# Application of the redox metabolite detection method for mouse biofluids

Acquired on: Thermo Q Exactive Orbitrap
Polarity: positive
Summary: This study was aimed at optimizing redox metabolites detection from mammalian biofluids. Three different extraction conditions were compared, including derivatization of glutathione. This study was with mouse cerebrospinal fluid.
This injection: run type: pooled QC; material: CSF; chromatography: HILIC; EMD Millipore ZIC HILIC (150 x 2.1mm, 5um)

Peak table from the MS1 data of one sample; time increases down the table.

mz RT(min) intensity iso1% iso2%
472.362 0.19 2.7e4 - -
872.767 0.22 2.9e4 - -
247.226 0.22 2.5e4 - -
196.105 0.22 2.3e4 - -
362.369 0.22 1.9e4 - -
84.044 0.24 2.1e4 - -
74.184 0.27 1.7e4 - -
191.128 0.29 2.0e4 - -
236.113 0.32 3.1e4 - -
120.044 0.32 2.6e4 - -
371.162 0.32 2.3e4 - -
535.264 0.32 2.2e4 - -
128.071 0.32 2.2e4 - -
157.086 0.32 2.0e4 - -
322.258 0.34 2.9e4 - -
183.101 0.34 2.8e4 - -
131.118 0.34 2.4e4 - -
574.493 0.34 2.1e4 - -
362.211 0.37 2.4e4 - -
165.091 0.37 1.9e4 - -
193.158 0.39 2.2e4 - -
291.252 0.42 2.0e4 - -
336.105 0.44 2.0e4 - -
143.081 0.44 1.9e4 - -
164.136 0.47 2.6e4 - -
74.105 0.47 2.3e4 - -
273.253 0.47 2.3e4 - -
332.005 0.49 2.5e4 - -
251.070 0.49 2.3e4 - -
314.146 0.49 1.8e4 - -
621.438 0.52 2.5e4 - -
616.477 0.52 2.1e4 - -
277.237 0.52 1.9e4 - -
185.092 0.52 1.9e4 - -
346.310 0.54 2.6e4 - -
275.257 0.54 2.4e4 - -
284.294 0.54 2.2e4 - -
358.201 0.57 2.5e4 - -
120.089 0.57 2.5e4 - -
240.180 0.57 2.2e4 - -
769.708 0.57 2.2e4 - -
764.674 0.57 2.0e4 - -
181.122 0.59 2.8e4 - -
169.086 0.62 2.7e4 - -
268.190 0.62 1.9e4 - -
74.104 0.64 3.3e4 - -
227.200 0.64 2.4e4 - -
362.209 0.64 2.2e4 - -
120.044 0.64 2.0e4 - -
133.101 0.64 2.0e4 - -
880.824 0.67 2.9e4 - -
369.351 0.67 2.6e4 - -
665.464 0.67 2.6e4 - -
145.122 0.67 2.2e4 - -
489.359 0.69 3.2e4 - -
87.044 0.69 2.1e4 - -
128.071 0.69 1.9e4 - -
139.018 0.72 3.1e4 - -
404.235 0.72 2.5e4 - -
157.086 0.72 2.2e4 - -
466.409 0.72 2.1e4 - -
358.979 0.72 1.9e4 - -
116.071 0.72 1.8e4 - -
445.119 0.74 2.8e4 - -
898.781 0.74 2.8e4 - -
847.754 0.74 2.5e4 - -
198.001 0.79 2.2e4 - -
156.102 0.79 2.1e4 - -
195.138 0.79 2.0e4 - -
907.847 0.82 3.5e4 - -
326.146 0.82 2.0e4 - -
793.709 0.82 1.8e4 - -
212.164 0.85 2.2e4 - -
220.199 0.85 2.2e4 - -
752.513 0.87 2.5e4 - -
193.002 0.87 2.5e4 - -
336.105 0.87 2.3e4 - -
200.201 0.87 2.1e4 - -
229.199 0.87 2.0e4 - -
155.047 0.90 2.8e4 - -
138.091 0.90 2.8e4 - -
239.128 0.90 2.3e4 - -
839.786 0.90 2.2e4 - -
277.237 0.90 2.1e4 - -
626.533 0.90 2.0e4 - -
196.126 0.90 1.8e4 - -
183.138 0.90 1.7e4 - -
422.337 0.92 3.1e4 - -
657.584 0.92 3.1e4 - -
203.143 0.92 2.5e4 - -
154.086 0.92 1.9e4 - -
577.413 0.95 3.2e4 - -
332.005 0.95 2.6e4 - -
448.349 0.95 2.6e4 - -
128.143 0.95 2.1e4 - -
346.310 0.95 2.0e4 - -
436.303 0.97 2.9e4 - -
926.811 0.97 2.5e4 - -
279.180 0.97 2.4e4 - -
425.364 0.97 2.0e4 - -
200.172 0.97 1.7e4 - -
191.128 1.00 2.2e4 - -
304.205 1.00 2.0e4 - -
322.909 1.02 3.1e4 - -
806.720 1.02 2.9e4 - -
227.200 1.02 2.4e4 - -
193.159 1.02 2.3e4 - -
860.766 1.02 2.3e4 - -
616.477 1.05 2.1e4 - -
224.185 1.05 1.8e4 - -
278.247 1.05 1.6e4 - -
235.180 1.07 2.0e4 - -
251.070 1.07 1.9e4 - -
888.798 1.07 1.8e4 - -
337.295 1.10 2.1e4 - -
273.253 1.12 2.8e4 - -
839.786 1.12 2.3e4 - -
211.200 1.12 2.3e4 - -
146.173 1.12 1.9e4 - -
71.086 1.12 1.6e4 - -
76.103 1.12 1.6e4 - -
74.100 1.15 2.9e4 - -
140.107 1.15 2.7e4 - -
686.200 1.15 2.4e4 - -
760.218 1.15 2.2e4 - -
169.086 1.15 2.1e4 - -
234.148 1.15 1.9e4 - -
291.252 1.17 3.2e4 - -
405.299 1.17 2.5e4 - -
574.493 1.17 2.1e4 - -
221.074 1.17 1.9e4 - -
767.693 1.17 1.7e4 - -
226.097 1.20 3.0e4 - -
74.114 1.22 3.3e4 - -
212.164 1.22 2.2e4 - -
811.755 1.25 3.4e4 - -
131.085 1.25 3.2e4 - -
358.201 1.25 2.8e4 - -
892.828 1.25 2.6e4 - -
137.025 1.25 2.0e4 - -
89.071 1.25 1.5e4 - -
274.910 1.27 3.6e4 - -
138.091 1.27 2.6e4 - -
200.172 1.27 1.7e4 - -
150.112 1.30 3.1e4 - -
404.235 1.30 2.8e4 - -
168.138 1.30 2.3e4 - -
496.420 1.30 2.2e4 - -
120.089 1.30 2.0e4 - -
229.086 1.32 2.5e4 - -
252.159 1.32 2.2e4 - -
411.178 1.32 2.2e4 - -
224.185 1.32 2.0e4 - -
284.294 1.32 1.8e4 - -
818.720 1.32 1.7e4 - -
317.149 1.35 2.9e4 - -
240.180 1.35 2.4e4 - -
471.104 1.35 1.4e4 - -
74.060 1.37 2.8e4 - -
839.785 1.37 2.6e4 - -
337.143 1.37 2.5e4 - -
128.071 1.37 1.6e4 - -
238.227 1.40 2.1e4 - -
665.464 1.40 1.8e4 - -
183.138 1.42 2.3e4 - -
213.185 1.42 2.2e4 - -
195.138 1.42 1.7e4 - -
793.708 1.45 2.5e4 - -
425.363 1.45 1.9e4 - -
249.206 1.47 2.2e4 - -
417.376 1.47 2.2e4 - -
422.383 1.50 2.7e4 - -
275.257 1.50 2.6e4 - -
118.086 1.50 2.0e4 - -
444.308 1.50 2.0e4 - -
139.018 1.52 4.5e4 - -
140.107 1.52 2.1e4 - -
118.065 1.52 2.1e4 - -
304.204 1.52 2.0e4 - -
285.200 1.52 1.8e4 - -
439.381 1.52 1.5e4 - -
369.351 1.55 2.6e4 - -
319.284 1.55 1.9e4 - -
212.164 1.55 1.8e4 - -
155.047 1.57 1.8e4 - -
128.143 1.60 1.7e4 - -
227.200 1.62 2.7e4 - -
892.829 1.62 2.2e4 - -
293.174 1.62 1.9e4 - -
80.049 1.62 1.5e4 - -
154.086 1.62 1.5e4 - -
121.040 1.65 2.9e4 - -
872.767 1.65 2.5e4 - -
629.553 1.65 2.4e4 - -
121.101 1.65 2.0e4 - -
326.146 1.65 1.8e4 - -
143.081 1.65 1.5e4 - -
158.190 1.67 2.3e4 - -
87.044 1.67 2.2e4 - -
142.086 1.67 2.0e4 - -
138.055 1.67 2.0e4 - -
179.128 1.67 1.9e4 - -
235.153 1.67 1.8e4 - -
760.220 1.67 1.5e4 - -
213.232 1.67 1.5e4 - -
853.801 1.70 2.5e4 - -
847.753 1.70 2.2e4 - -
444.404 1.70 2.1e4 - -
934.872 1.70 1.9e4 - -
496.420 1.70 1.7e4 - -
193.170 1.73 2.6e4 - -
278.247 1.73 2.5e4 - -
621.438 1.73 2.4e4 - -
268.190 1.73 2.2e4 - -
337.296 1.73 2.1e4 - -
410.186 1.75 2.5e4 - -
314.146 1.75 2.3e4 - -
126.091 1.75 2.1e4 - -
230.175 1.75 1.4e4 - -
358.979 1.78 2.3e4 - -
195.138 1.78 1.9e4 - -
128.071 1.78 1.8e4 - -
891.818 1.78 1.8e4 - -
702.211 1.80 4.5e4 - -
776.229 1.80 4.2e4 63 60
120.089 1.80 2.1e4 - -
850.248 1.83 4.9e4 - -
703.212 1.83 4.5e4 - -
554.175 1.83 4.3e4 - -
358.201 1.83 3.3e4 - -
463.130 1.83 3.3e4 - -
738.659 1.83 3.0e4 - -
852.247 1.83 2.7e4 - -
926.811 1.83 2.1e4 - -
924.268 1.83 2.1e4 - -
482.272 1.83 2.0e4 - -
159.100 1.83 1.6e4 - -
297.082 1.85 4.0e4 - -
769.708 1.85 2.0e4 - -
459.415 1.85 1.6e4 - -
445.119 1.88 4.3e4 - -
490.400 1.88 1.9e4 - -
446.992 1.90 4.0e4 - -
389.111 1.90 3.6e4 - -
508.967 1.90 3.5e4 - -
172.141 1.90 2.8e4 - -
866.811 1.90 2.7e4 - -
761.218 1.90 2.6e4 - -
488.024 1.93 3.7e4 - -
833.239 1.93 3.4e4 - -
405.299 1.93 2.8e4 - -
277.237 1.93 2.5e4 - -
839.784 1.93 2.4e4 - -
126.055 1.93 2.2e4 - -
177.112 1.93 2.1e4 - -
464.143 1.95 3.5e4 - -
287.148 1.95 3.4e4 - -
305.303 1.95 3.0e4 - -
156.102 1.95 2.7e4 - -
140.118 1.95 2.7e4 - -
203.143 1.95 2.3e4 - -
422.384 1.95 2.2e4 - -
173.119 1.98 3.2e4 - -
449.293 1.98 3.0e4 - -
243.122 1.98 2.8e4 - -
260.149 1.98 2.6e4 - -
220.199 1.98 2.3e4 - -
600.466 1.98 2.1e4 - -
227.128 1.98 1.8e4 - -
832.238 2.00 4.2e4 - -
760.218 2.00 4.2e4 - -
180.110 2.00 2.8e4 - -
169.086 2.00 2.4e4 - -
782.720 2.03 2.8e4 - -
329.159 2.03 1.9e4 - -
229.086 2.05 2.8e4 - -
319.284 2.05 2.7e4 - -
346.310 2.05 2.2e4 - -
834.237 2.08 3.3e4 - -
332.005 2.08 2.5e4 - -
239.127 2.08 2.4e4 - -
144.175 2.08 2.0e4 - -
234.918 2.10 3.2e4 - -
236.113 2.10 2.6e4 - -
738.658 2.10 2.2e4 - -
118.065 2.10 2.1e4 - -
273.253 2.13 4.0e4 - -
264.180 2.13 3.5e4 - -
252.078 2.13 3.4e4 - -
614.482 2.13 3.0e4 - -
193.159 2.13 3.0e4 - -
452.394 2.13 2.8e4 - -
90.091 2.13 2.3e4 - -
338.341 2.13 2.2e4 - -
149.013 2.13 2.1e4 - -
411.178 2.13 2.0e4 - -
365.300 2.15 5.4e4 - -
179.143 2.15 2.7e4 - -
164.136 2.15 2.4e4 - -
238.079 2.18 4.7e4 - -
222.086 2.18 3.6e4 - -
279.180 2.18 2.3e4 - -
136.076 2.18 2.2e4 - -
496.420 2.18 2.1e4 - -
98.984 2.20 5.1e4 - -
220.133 2.20 3.6e4 - -
115.054 2.20 3.3e4 - -
278.268 2.20 3.1e4 - -
364.136 2.20 3.1e4 - -
168.946 2.20 2.6e4 - -
166.042 2.23 5.7e4 - -
238.002 2.23 4.7e4 - -
163.031 2.23 4.6e4 - -
241.093 2.23 3.9e4 - -
216.195 2.23 3.5e4 - -
181.122 2.23 2.3e4 - -
262.165 2.23 2.0e4 - -
112.076 2.23 1.7e4 - -
183.101 2.25 4.4e4 - -
251.112 2.25 4.3e4 - -
275.258 2.25 3.2e4 - -
229.086 2.25 2.9e4 - -
195.138 2.25 2.8e4 - -
91.054 2.25 2.8e4 - -
404.235 2.25 2.2e4 - -
87.044 2.25 2.0e4 - -
372.318 2.25 1.8e4 - -
225.196 2.30 3.1e4 - -
122.060 2.30 2.8e4 - -
143.154 2.30 2.5e4 - -
268.190 2.30 2.2e4 - -
206.073 2.33 4.2e4 - -
334.338 2.33 4.0e4 - -
109.101 2.33 3.6e4 - -
229.199 2.33 3.6e4 - -
400.305 2.33 3.4e4 - -
186.185 2.35 2.9e4 - -
354.139 2.35 2.3e4 - -
337.143 2.35 2.2e4 - -
121.101 2.38 2.1e4 - -
158.117 2.40 3.3e4 - -
175.112 2.40 2.6e4 - -
317.149 2.40 2.1e4 - -
288.253 2.43 2.1e4 - -
151.086 2.45 5.6e4 - -
265.110 2.45 4.4e4 - -
488.300 2.45 3.7e4 - -
270.315 2.45 3.2e4 - -
621.438 2.45 2.6e4 - -
411.178 2.45 2.5e4 - -
358.979 2.45 2.3e4 - -
199.217 2.45 2.2e4 - -
183.138 2.45 2.1e4 - -
529.001 2.48 5.0e4 - -
240.142 2.48 4.8e4 - -
261.120 2.48 3.1e4 - -
169.086 2.48 2.2e4 - -
111.117 2.50 3.1e4 - -
280.162 2.50 2.8e4 - -
163.112 2.50 2.2e4 - -
127.075 2.53 3.3e4 - -
295.120 2.53 3.0e4 - -
151.031 2.55 3.5e4 - -
172.097 2.55 3.2e4 - -
136.062 2.55 2.9e4 - -
410.186 2.55 2.6e4 - -
174.112 2.55 2.4e4 - -
314.146 2.55 2.2e4 - -
616.477 2.55 1.8e4 - -
212.149 2.58 5.3e4 - -
181.122 2.58 2.8e4 - -
74.060 2.58 2.7e4 - -
164.067 2.61 4.4e4 - -
177.112 2.61 3.4e4 - -
144.065 2.61 2.8e4 - -
374.924 2.61 2.5e4 - -
358.201 2.61 2.5e4 - -
226.071 2.61 2.4e4 - -
521.381 2.61 1.8e4 - -
685.615 2.63 2.8e4 - -
872.768 2.63 2.0e4 - -
520.436 2.66 3.9e4 - -
109.040 2.66 3.6e4 - -
198.052 2.66 2.9e4 - -
247.226 2.66 2.8e4 - -
126.055 2.66 2.6e4 - -
405.299 2.66 2.2e4 - -
346.310 2.66 2.2e4 - -
665.465 2.66 2.1e4 - -
121.101 2.66 2.1e4 - -
268.190 2.66 2.0e4 - -
165.091 2.66 2.0e4 - -
933.861 2.66 2.0e4 - -
139.086 2.68 3.4e4 - -
127.087 2.68 3.0e4 - -
353.937 2.68 2.9e4 - -
336.105 2.68 2.3e4 - -
863.786 2.68 2.3e4 - -
156.102 2.68 2.1e4 - -
337.143 2.68 1.9e4 - -
